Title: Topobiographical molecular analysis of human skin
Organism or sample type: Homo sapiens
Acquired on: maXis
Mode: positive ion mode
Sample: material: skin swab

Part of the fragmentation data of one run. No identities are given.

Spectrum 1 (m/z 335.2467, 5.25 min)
	105.0334:51
	106.0304:26
	108.0917:28
	149.0609:88
	150.0620:89
	151.0737:39
	169.0164:26
	182.1013:26
	201.1546:31
	216.0001:26
	225.0847:28
	229.0814:31
	231.1595:28
	261.0988:28
	275.1914:34
	294.2414:50
	317.2220:38
	317.6861:31
	318.2099:29
	333.1175:35
	333.1959:100
	333.3026:33

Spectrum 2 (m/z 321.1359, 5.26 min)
	105.0296:37
	107.0495:32
	123.0805:37
	127.0380:34
	133.0642:34
	137.0976:34
	149.0946:32
	151.0772:36
	176.0821:100
	177.0901:32
	185.0897:49
	190.0719:33
	207.0912:33
	213.1460:41
	241.0880:38
	248.1089:34
	254.1233:34
	260.1693:34
	261.1111:33
	274.1481:37
	281.1143:48
	312.1082:37

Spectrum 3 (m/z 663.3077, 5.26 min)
	149.0582:7
	227.1296:10
	313.1241:7
	319.1797:7
	321.1092:100
	321.1984:8
	322.1115:18
	323.1148:8
	334.1707:7
	351.1877:10
	351.2335:7
	353.0718:7
	360.3074:7
	365.1344:69
	366.1407:9
	371.4268:8
	401.1743:7
	415.1804:7
	494.2061:8
	624.4196:7
	657.3167:7
	661.4494:8

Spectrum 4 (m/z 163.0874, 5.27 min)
	104.0944:16
	105.0333:100
	106.0357:32
	122.0658:11
	134.0959:10
	135.0461:17
	143.9971:12
	149.0339:13
	152.0391:15

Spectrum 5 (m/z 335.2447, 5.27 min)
	105.0337:42
	127.0716:30
	144.0783:27
	149.0594:100
	151.0674:28
	155.1437:33
	164.0977:32
	183.1088:29
	189.0864:24
	193.9508:25
	208.1340:32
	209.0442:30
	233.1558:24
	237.1099:28
	265.0329:24
	267.0987:24
	291.2265:25
	295.0287:24
	304.1582:28
	310.0008:24
	316.1995:34
	319.3396:24

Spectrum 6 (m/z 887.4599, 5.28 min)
	111.0447:38
	263.1363:25
	452.1803:28
	455.1824:60
	671.2740:35
	672.3040:29
	759.3400:25
	866.4051:45
	867.4019:59
	883.4414:100
	884.4351:61
	885.4403:32

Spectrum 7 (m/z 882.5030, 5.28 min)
	111.0442:24
	113.0604:7
	127.0769:8
	155.0706:100
	156.0724:9
	173.0808:42
	174.0846:7
	175.0781:7
	183.1154:8
	199.0955:10
	217.1079:48
	218.1116:14
	261.1277:9
	345.1540:14
	389.1820:16
	433.2049:7
	712.1085:6
	741.3189:7
	843.3743:7
	865.4045:83
	866.4097:28
	867.4208:17

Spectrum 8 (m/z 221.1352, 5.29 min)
	105.0338:100
	106.0382:20
	121.0990:5
	123.0438:6
	125.0937:5
	130.0631:5
	132.0432:7
	135.1200:5
	137.1032:5
	138.9813:6
	145.0967:5
	159.1112:6
	161.1314:6
	163.0751:65
	164.0778:15
	172.1140:5
	187.1461:16

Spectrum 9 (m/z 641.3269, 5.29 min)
	76.0485:61
	95.0869:96
	105.0705:52
	115.0482:57
	127.0738:54
	128.0632:54
	131.0862:100
	143.0847:91
	199.1432:96
	207.0855:52
	245.0706:52
	274.1501:65
	313.2050:52
	335.2145:52
	337.0968:67
	351.1728:57
	407.2621:54
	452.1848:91
	478.2313:65
	501.2586:57
	625.4292:54
	639.3406:74

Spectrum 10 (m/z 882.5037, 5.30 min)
	111.0435:23
	112.0442:8
	127.0743:12
	129.0552:6
	133.1043:5
	145.1023:5
	155.0706:100
	156.0747:10
	157.0801:5
	173.0808:25
	177.0870:5
	181.0979:5
	217.1064:33
	218.1089:7
	261.1293:9
	327.1436:5
	389.1805:7
	433.2087:5
	865.4059:38
	866.4108:27
	867.3926:5
	868.4218:11

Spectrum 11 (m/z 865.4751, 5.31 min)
	89.0217:9
	111.0442:21
	127.0749:14
	155.0699:100
	156.0732:11
	173.0795:19
	175.1135:20
	211.0901:10
	217.1049:16
	219.1043:15
	261.1369:10
	307.2032:11
	325.1467:13
	389.1838:11
	415.2127:11
	460.1744:10
	518.3072:11
	521.5713:11
	726.3232:10
	742.0318:10
	765.9539:10
	821.3869:17

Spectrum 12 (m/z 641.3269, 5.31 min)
	105.0683:89
	109.0726:56
	120.0925:56
	123.0871:62
	129.0704:69
	145.1015:60
	157.1012:78
	199.1454:100
	206.1138:60
	214.0439:67
	227.1283:73
	265.1429:58
	282.2687:100
	300.2892:84
	377.2004:58
	404.1145:60
	454.2356:62
	468.2491:58
	548.7560:58
	638.3617:67
	639.2953:64
	639.3390:71

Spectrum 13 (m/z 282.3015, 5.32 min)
	96.0899:30
	107.0853:30
	121.0990:33
	124.0640:40
	132.0912:28
	165.0849:30
	168.0768:30
	173.0308:31
	212.0879:28
	222.1059:33
	243.0985:63
	252.2684:100
	253.2653:33
	260.1103:34
	264.2701:57
	265.2748:21

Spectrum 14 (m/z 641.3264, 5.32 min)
	105.0690:56
	125.0950:33
	157.1023:37
	233.1163:33
	282.2446:32
	282.2772:100
	283.2783:62
	285.1379:33
	289.0422:32
	300.2897:97
	318.1860:40
	320.1893:32
	330.0403:32
	353.2138:36
	365.1315:49
	381.3474:32
	401.1773:33
	449.1862:32
	572.2665:32
	625.3895:40
	626.4365:32
	639.3669:38

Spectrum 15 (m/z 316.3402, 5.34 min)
	105.0331:45
	106.0393:6
	106.0795:10
	125.0959:7
	141.0965:6
	143.9637:8
	149.0595:100
	149.0864:7
	150.0626:15
	157.1038:7
	175.1530:8
	176.0171:7
	181.1582:8
	223.0580:6
	235.1637:6
	235.2186:7
	241.1096:9
	256.1430:7
	279.2361:8
	298.3059:7
	303.8185:9
	314.1135:6

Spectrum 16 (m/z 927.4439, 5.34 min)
	111.0803:16
	125.0603:17
	229.9308:18
	365.2203:17
	451.2455:21
	468.7570:17
	476.3289:17
	489.2658:23
	521.3217:18
	613.2725:19
	747.3016:22
	758.3411:18
	807.3557:21
	808.3504:31
	844.4516:20
	867.3585:71
	868.3645:43
	871.3945:33
	923.0153:100
	924.0156:51
	924.5427:21
	925.3603:24

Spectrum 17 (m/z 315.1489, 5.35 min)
	105.0335:17
	149.0600:100
	150.0638:9

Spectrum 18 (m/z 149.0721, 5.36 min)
	80.9359:4
	95.0617:4
	105.0338:100
	106.0358:6
	118.0769:4
	121.0968:5
	123.0805:3
	130.0064:4

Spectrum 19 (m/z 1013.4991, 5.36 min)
	77.0069:55
	107.0853:66
	155.0852:55
	163.0729:57
	193.0955:55
	207.1158:68
	233.1335:66
	322.1490:57
	391.2277:79
	452.2505:87
	498.0589:70
	533.2573:72
	558.4863:55
	561.2761:57
	593.2663:83
	594.2853:79
	653.2883:64
	703.3814:70
	773.3380:68
	833.3642:100
	1010.4698:66
	1011.3654:64

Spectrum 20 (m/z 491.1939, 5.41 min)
	105.0338:18
	149.0600:18
	150.0623:3
	160.9912:2
	179.0026:3
	197.0107:3
	215.0240:2
	267.0538:4
	285.0661:2
	334.0965:100
	335.1000:9
	336.0934:2
	371.0783:6
	389.0919:3
	475.1063:18
	476.1107:4

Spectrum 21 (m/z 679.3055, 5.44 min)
	163.1161:4
	191.1478:3
	199.0790:3
	252.1431:3
	317.6754:4
	337.1040:59
	338.1070:19
	339.1098:7
	343.1528:3
	358.1481:3
	363.2129:5
	365.1370:100
	366.1388:34
	367.1383:5
	381.1260:3
	397.1068:3
	519.1721:3
	637.7982:3
	643.4164:4
	677.3480:4
	677.3908:5
	677.4396:4

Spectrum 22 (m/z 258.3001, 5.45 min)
	99.0805:37
	105.0348:36
	107.0864:18
	111.0803:18
	118.9795:17
	125.0969:28
	132.8463:23
	145.0679:18
	153.1295:18
	163.0751:100
	164.0798:19
	167.0576:18
	169.9144:18
	171.1046:18
	192.0753:19
	225.1861:29
	231.1020:18
	240.0641:19
	240.2671:39
	241.2806:35
	249.9883:18
	250.1109:24

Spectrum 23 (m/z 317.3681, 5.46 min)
	97.1015:4
	105.0331:24
	109.1018:3
	111.1167:5
	135.1159:3
	141.9574:4
	147.1176:5
	149.0600:100
	150.0628:18
	151.0633:4
	151.1143:3
	155.1452:6
	165.1287:6
	179.1438:4
	180.1473:4
	181.1570:3
	235.2472:4
	245.2276:5
	253.2499:4
	263.2359:9
	281.2478:7
	299.2596:5

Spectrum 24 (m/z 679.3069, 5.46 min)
	206.1481:3
	217.0884:3
	246.0805:3
	262.0956:3
	266.1734:3
	283.1605:3
	337.1051:73
	338.1080:9
	339.1137:4
	361.2326:7
	364.2163:4
	365.1366:100
	366.1373:31
	367.1339:3
	367.2124:5
	373.2279:4
	396.9008:3
	398.2447:3
	411.3003:3
	648.7354:3
	659.4541:4
	679.2972:4

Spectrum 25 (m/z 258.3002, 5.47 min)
	95.0869:15
	109.0998:14
	117.0911:16
	123.0474:12
	125.0988:19
	141.0917:12
	143.0182:14
	163.0772:100
	164.0792:32
	171.0995:28
	189.1120:29
	193.1957:15
	197.1937:13
	207.1364:14
	225.1834:17
	226.2555:12
	239.0486:14
	239.1269:15
	239.2085:12
	240.2732:23
	241.2659:19
	256.2596:18

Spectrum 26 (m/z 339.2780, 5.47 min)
	105.0337:2
	163.0754:3
	337.1040:100

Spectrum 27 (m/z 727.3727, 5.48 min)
	115.0568:53
	117.0659:70
	127.0761:53
	131.0875:85
	141.0718:51
	158.1096:55
	163.1135:77
	166.0723:53
	167.0859:53
	181.0993:62
	191.0791:53
	215.1915:64
	225.1622:70
	337.1069:100
	443.2656:64
	445.1206:55
	458.2715:53
	469.2498:53
	553.2550:70
	644.3676:62
	689.3912:60
	725.3616:53

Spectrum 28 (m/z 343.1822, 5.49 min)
	93.0641:5
	105.0339:56
	113.0250:5
	148.9878:5
	162.9994:5
	163.0763:100
	164.0786:20
	165.0826:4
	170.0415:5
	176.0831:5
	199.1773:5
	201.1181:5
	209.1478:5
	210.1237:6
	221.1617:6
	252.1463:6
	258.1357:5
	282.2810:8
	283.2876:7
	291.1893:5
	312.1681:5
	341.2487:5

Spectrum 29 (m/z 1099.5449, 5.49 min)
	115.0483:31
	183.1232:47
	189.0892:44
	202.0835:32
	207.1170:35
	207.1600:31
	219.1213:100
	231.1112:53
	239.1473:32
	285.1716:32
	357.2282:37
	619.2885:65
	739.3243:49
	799.3547:100
	800.3582:56
	859.3766:65
	860.3273:35
	860.3800:68
	861.3774:38
	919.3959:44
	979.4152:80
	1097.5022:36

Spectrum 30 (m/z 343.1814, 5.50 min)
	105.0338:49
	106.0404:6
	137.1312:2
	149.0616:4
	163.0756:100
	164.0791:14
	195.0656:2
	231.2139:2
	253.2208:3
	256.2290:2
	272.1393:2
	273.1537:3
	282.2737:3
	283.2811:2
	309.2033:2
	313.2298:2
	341.2789:2

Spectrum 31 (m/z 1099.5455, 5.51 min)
	118.0748:44
	178.0780:66
	207.1099:55
	211.1162:45
	231.1159:52
	246.1430:44
	290.1656:41
	299.1730:77
	315.1434:38
	559.2676:42
	619.2846:66
	620.2915:60
	679.3060:100
	739.3363:66
	799.3432:95
	859.3731:75
	919.3974:60
	921.4068:41
	979.4206:68
	1040.4335:41
	1095.5277:55
	1096.4951:40

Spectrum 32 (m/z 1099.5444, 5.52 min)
	119.0837:40
	145.0983:31
	157.1021:28
	179.0891:38
	181.1021:29
	201.1301:30
	233.1316:29
	291.1791:29
	417.2385:41
	477.2697:29
	478.2627:33
	619.2872:39
	679.3126:33
	739.3322:100
	799.3528:53
	800.3459:37
	859.3697:38
	860.3699:45
	919.3899:31
	920.3845:39
	979.4255:28
	1096.4994:35

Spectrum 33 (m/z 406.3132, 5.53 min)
	99.0778:8
	103.0827:8
	107.0852:7
	108.0834:7
	115.0057:8
	125.0986:8
	139.1127:7
	149.0631:7
	175.0005:7
	197.0505:7
	201.1500:27
	227.1278:41
	245.1377:24
	269.0846:7
	280.1543:7
	330.2210:7
	350.2942:7
	371.2438:100
	372.2451:13
	386.2200:8
	394.6900:7
	403.2280:7

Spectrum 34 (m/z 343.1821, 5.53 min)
	105.0331:56
	106.0362:12
	109.0633:4
	123.1252:5
	131.9519:6
	153.0927:4
	163.0746:100
	164.0790:17
	173.1277:4
	240.1906:6
	242.1202:5
	277.1707:5
	279.2366:4
	291.1859:5
	292.2046:4
	296.3109:5
	301.1733:6
	308.2357:5
	323.0919:5
	323.1681:5
	341.1303:5
	341.2038:5

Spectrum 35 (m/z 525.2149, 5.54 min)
	137.1360:56
	143.1075:61
	151.1145:56
	159.1189:56
	179.0053:56
	211.1605:59
	217.0887:56
	233.0710:56
	253.1800:68
	319.1960:59
	328.1471:71
	348.1433:59
	349.1976:83
	360.2801:100
	363.8148:59
	371.1629:61
	411.3211:59
	437.2536:63
	490.3577:63
	509.3799:78
	523.3030:100
	523.3387:71

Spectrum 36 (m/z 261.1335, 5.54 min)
	105.0725:21
	109.1024:29
	116.9348:24
	125.0983:24
	129.0517:24
	133.0551:20
	137.0615:24
	141.0919:21
	161.0887:21
	173.0127:24
	176.0042:25
	177.1269:21
	200.0960:24
	203.1778:25
	207.1201:22
	207.1430:24
	210.1584:22
	211.1106:22
	225.0432:21
	225.1506:21
	259.1059:26
	259.2802:100

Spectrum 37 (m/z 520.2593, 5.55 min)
	99.0495:7
	105.0336:37
	105.0705:8
	127.0763:7
	149.0590:100
	167.1041:7
	193.0850:33
	221.0939:8
	253.2116:7
	293.1029:60
	299.2410:12
	300.0325:7
	311.2126:8
	312.1121:7
	337.1268:24
	337.2742:13
	360.2803:12
	467.3037:9
	471.2359:8
	503.1841:12
	507.5015:8
	517.3097:11

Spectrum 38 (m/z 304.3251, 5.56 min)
	91.0540:45
	106.0345:41
	106.0878:68
	113.0592:39
	116.0528:39
	134.0913:36
	157.0191:36
	163.0755:48
	172.9407:36
	183.1412:34
	185.0700:41
	190.9611:55
	212.2362:100
	213.2390:36
	228.0805:38
	231.1777:34
	241.2117:34
	262.0153:36
	267.8987:39
	283.0369:41
	284.2926:41
	285.2018:38

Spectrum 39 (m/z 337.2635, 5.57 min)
	93.0660:42
	101.0300:42
	109.1028:51
	125.0915:44
	129.0922:42
	151.1011:42
	197.1454:47
	210.1236:56
	251.0961:51
	264.2302:56
	279.2200:53
	281.2388:51
	283.1105:49
	302.8421:47
	309.2068:44
	317.2115:100
	319.2278:47
	319.2580:47
	321.2112:44
	335.1509:51
	335.2161:56
	335.2457:56

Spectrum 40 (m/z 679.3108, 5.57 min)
	117.0745:3
	119.0859:3
	125.0960:3
	149.0655:3
	185.1025:3
	199.1408:3
	217.1618:4
	227.1278:4
	253.2019:3
	321.2362:4
	337.1047:44
	337.2373:4
	337.2782:4
	338.1095:15
	339.1085:6
	339.2440:6
	365.1371:100
	366.1383:31
	367.1429:11
	622.4224:4
	667.4022:3
	677.4013:6

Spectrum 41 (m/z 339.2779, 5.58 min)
	100.9041:3
	105.0330:6
	129.0764:2
	131.0490:2
	146.0994:3
	149.1407:2
	152.0023:2
	159.9675:2
	163.0745:8
	175.1530:2
	209.1132:2
	221.9606:3
	242.1974:3
	255.1067:3
	267.1604:2
	279.1999:2
	279.2365:3
	298.1239:2
	307.7505:3
	328.6619:3
	337.1049:100
	337.2357:8

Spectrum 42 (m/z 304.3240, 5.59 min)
	108.0152:48
	116.0549:52
	129.0492:48
	135.1246:50
	136.9205:60
	150.0647:50
	151.0796:55
	153.0902:60
	169.0810:55
	184.9536:48
	187.1666:63
	189.0863:48
	199.1692:45
	212.2366:100
	214.0933:55
	229.1145:57
	230.1629:65
	237.1619:50
	245.1987:67
	272.2080:67
	284.0746:48
	285.0875:52

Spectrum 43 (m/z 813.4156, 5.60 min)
	93.0679:60
	103.0544:64
	105.0700:58
	117.0709:87
	127.1120:91
	131.0893:64
	173.1317:82
	195.1166:93
	229.1205:100
	372.2358:56
	392.7332:56
	393.2086:60
	453.2279:98
	454.2283:76
	514.2528:60
	573.2916:69
	633.2694:64
	733.3563:87
	740.7869:58
	753.3307:76
	810.3973:80
	811.4350:82

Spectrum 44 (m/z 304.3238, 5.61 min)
	91.0530:100
	105.0317:52
	109.0737:43
	117.0659:43
	136.9241:50
	141.0398:61
	151.0733:89
	183.0954:43
	191.1451:41
	200.0620:59
	211.1306:46
	212.2356:46
	239.0917:41
	251.0614:43
	263.2170:43
	270.1520:50
	271.1889:52
	277.2136:48
	283.0201:52
	289.1707:54
	290.1554:46
	302.1078:57

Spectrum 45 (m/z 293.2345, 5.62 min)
	95.0879:26
	137.0614:14
	148.0549:16
	149.1164:17
	151.1115:100
	152.1152:25
	153.1197:14
	159.1157:20
	161.0608:19
	161.1301:16
	163.1152:20
	165.1206:14
	174.0575:15
	177.1270:26
	204.1065:19
	223.1326:20
	226.0881:14
	257.2341:16
	275.1967:38
	277.2157:20
	291.1248:16
	291.1923:39

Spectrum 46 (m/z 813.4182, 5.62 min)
	91.0546:74
	95.0839:42
	121.1008:66
	131.0850:100
	143.0658:42
	143.0859:84
	159.1167:58
	167.0840:47
	172.1167:42
	181.1027:69
	195.1239:58
	209.1342:66
	213.1287:45
	223.1423:61
	237.1528:50
	251.1804:87
	393.2062:58
	400.2710:42
	453.2305:55
	469.2522:45
	589.3430:48
	811.7842:44

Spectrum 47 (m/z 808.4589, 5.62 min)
	117.0694:18
	119.0846:16
	125.0959:16
	129.0663:34
	131.0823:20
	167.0853:25
	181.1039:23
	197.1333:23
	207.1173:16
	225.1566:16
	227.1446:16
	229.0845:16
	251.1799:66
	311.1943:29
	371.2231:16
	431.2415:34
	432.2540:21
	491.2633:28
	551.2834:22
	612.1478:17
	731.3413:100
	732.3472:27

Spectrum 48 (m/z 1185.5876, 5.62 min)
	145.1002:60
	171.1106:40
	193.1073:41
	207.1161:50
	217.0933:43
	245.1350:55
	563.3022:54
	705.3094:43
	715.3488:40
	765.3469:92
	826.3721:40
	885.3832:46
	886.4010:43
	945.4182:100
	1005.4292:40
	1006.4368:54
	1065.4487:46
	1066.4469:68
	1067.4565:49
	1126.4810:52
	1183.4525:41
	1185.5898:41

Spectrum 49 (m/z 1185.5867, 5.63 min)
	99.0811:43
	129.0672:38
	131.0862:67
	169.0983:48
	231.1142:40
	233.1337:44
	286.1670:38
	443.2560:44
	503.2797:63
	504.2777:38
	563.3019:75
	585.2574:51
	825.3783:65
	885.3864:52
	945.4063:61
	1005.4249:68
	1006.4326:51
	1065.4662:100
	1125.4799:53
	1126.4832:82
	1181.5446:67
	1182.5648:44

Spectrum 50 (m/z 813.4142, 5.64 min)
	93.0737:40
	119.0896:78
	130.0836:40
	131.0855:54
	141.0682:65
	167.0869:54
	169.0992:100
	171.1186:43
	180.0068:38
	193.1008:40
	199.2166:43
	252.1845:57
	323.2063:45
	339.9270:43
	365.1300:46
	429.9999:40
	513.2374:63
	586.7880:37
	628.0352:37
	677.3988:42
	732.3517:74
	811.3771:75

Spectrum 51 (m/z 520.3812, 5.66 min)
	104.1065:52
	105.0323:28
	107.0824:13
	117.0905:26
	120.9963:12
	124.9988:55
	160.0833:12
	163.0768:100
	164.0727:15
	166.0611:17
	184.0743:91
	185.0758:34
	207.0697:13
	221.1184:42
	222.1475:14
	223.1264:14
	303.0256:12
	369.1312:18
	453.2111:12
	503.3275:22
	517.3218:24
	518.2751:14

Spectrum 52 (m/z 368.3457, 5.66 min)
	95.0850:13
	106.0863:40
	111.1160:12
	163.1517:13
	179.1440:14
	221.1086:12
	243.1795:12
	249.1530:14
	278.8680:13
	283.0291:12
	293.2149:14
	307.2637:94
	308.2679:21
	329.1489:12
	340.2533:14
	341.2148:12
	351.2479:18
	354.2759:12
	365.1412:17
	365.8804:12
	366.1400:100
	366.2067:12

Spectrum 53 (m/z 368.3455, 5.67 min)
	88.0751:12
	95.0462:7
	106.0366:6
	106.0865:27
	109.0613:7
	128.0642:7
	131.0878:14
	137.1336:6
	163.1111:7
	169.0992:6
	208.1398:6
	227.0848:7
	239.1656:6
	246.1618:7
	307.2636:38
	308.2660:13
	337.6727:7
	350.3164:10
	351.2534:10
	365.1340:9
	366.1398:100
	366.3116:12

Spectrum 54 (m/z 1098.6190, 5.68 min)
	117.0681:66
	121.0684:41
	135.0831:36
	155.0694:90
	173.0770:60
	211.1105:40
	217.1068:100
	221.1135:50
	232.1279:51
	241.1900:36
	249.0494:36
	269.1172:36
	365.1332:39
	389.1757:56
	679.3214:43
	698.7019:40
	859.3655:43
	919.3989:39
	1083.5452:39
	1095.4648:44
	1095.5688:44
	1096.5021:43

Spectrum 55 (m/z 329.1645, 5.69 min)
	105.0327:26
	109.0986:4
	114.0588:4
	119.0489:15
	120.0492:5
	149.0592:100
	150.0576:4
	154.0783:4
	163.0738:38
	164.0800:5
	176.1439:4
	181.0887:5
	181.1128:5
	223.1413:5
	235.2035:4
	247.2061:4
	295.1860:4
	295.2269:7
	297.1671:4
	307.7054:4
	307.7438:4
	329.1654:8

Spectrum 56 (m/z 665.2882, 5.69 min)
	99.0791:4
	107.0892:4
	113.0609:5
	173.1434:5
	185.1242:7
	197.0952:4
	204.0356:4
	221.1352:4
	263.1623:4
	307.2174:5
	335.2102:5
	337.1037:46
	338.1105:17
	351.1188:100
	351.2074:8
	352.1237:19
	353.0761:6
	365.1367:5
	390.7265:5
	395.8878:5
	631.4579:4
	663.3721:5

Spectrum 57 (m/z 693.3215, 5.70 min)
	125.0537:6
	147.1173:8
	171.0776:6
	177.1163:6
	237.1100:6
	247.1392:6
	296.1638:6
	351.1210:74
	352.1219:23
	353.1227:7
	365.1367:100
	366.1435:22
	381.1147:7
	386.1967:6
	406.1865:6
	467.1788:6
	472.5400:7
	662.4521:7
	664.8162:6
	691.2750:8
	691.3589:11
	691.4044:8

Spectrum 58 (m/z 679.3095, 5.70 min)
	133.0849:2
	147.1179:2
	207.1171:2
	247.1267:2
	249.1550:2
	281.1436:2
	302.1817:2
	331.1466:2
	337.1053:48
	338.1071:12
	351.1220:33
	352.1187:6
	353.1279:2
	360.2020:3
	365.1369:100
	366.1368:24
	367.0920:2
	535.7609:2
	625.4221:2
	647.2885:2
	668.8002:2
	677.4248:3

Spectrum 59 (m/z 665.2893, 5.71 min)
	138.0524:4
	145.1063:5
	163.0806:6
	168.1078:5
	205.1503:5
	229.1145:5
	247.0983:4
	249.1089:5
	337.1052:89
	338.1028:23
	350.6849:5
	351.1194:100
	352.1216:37
	353.0810:5
	353.1208:14
	371.2009:5
	467.3128:7
	524.5589:5
	587.3031:5
	633.3925:4
	647.3740:5
	663.3378:8

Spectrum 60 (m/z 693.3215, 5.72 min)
	131.0695:5
	178.0753:5
	203.1816:5
	227.1746:5
	286.2099:5
	293.1833:5
	309.1788:5
	327.1535:5
	337.1015:5
	351.1195:92
	352.1230:28
	353.1204:6
	365.1360:100
	366.1407:35
	367.1378:12
	367.2468:6
	444.0099:5
	445.9265:5
	555.3849:5
	573.1754:5
	580.2512:5
	691.3616:6

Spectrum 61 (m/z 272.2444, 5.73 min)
	90.0549:42
	91.0561:7
	92.0656:4
	95.0856:29
	96.0880:6
	97.1014:7
	101.0980:4
	109.1007:33
	109.9329:4
	110.0976:4
	113.0990:9
	141.0924:4
	165.1651:11
	183.1733:100
	184.1779:11
	210.1208:5
	219.2166:6
	244.1818:4
	253.0943:4
	254.2089:13
	270.1553:5
	270.3138:4

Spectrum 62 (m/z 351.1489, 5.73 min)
	119.0446:44
	129.0087:51
	145.0824:46
	202.0637:46
	225.0878:46
	245.9435:51
	257.9632:46
	267.0565:56
	267.1995:49
	290.1419:54
	294.1967:46
	297.1088:49
	309.1509:72
	311.1888:100
	328.1756:51
	333.1394:60
	333.2047:49
	333.2374:46
	336.7051:56
	340.6935:46
	343.2082:56
	349.2382:77

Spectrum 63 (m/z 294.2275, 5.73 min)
	107.0853:62
	118.0683:62
	123.1181:51
	135.1168:64
	167.1040:51
	177.1215:49
	179.1009:62
	190.0966:51
	193.0410:49
	202.1711:49
	217.1676:56
	222.1237:59
	223.1650:51
	229.1958:51
	235.1732:51
	247.2016:51
	252.0927:67
	255.2116:49
	256.2290:51
	265.1884:85
	277.2136:54
	279.2379:100
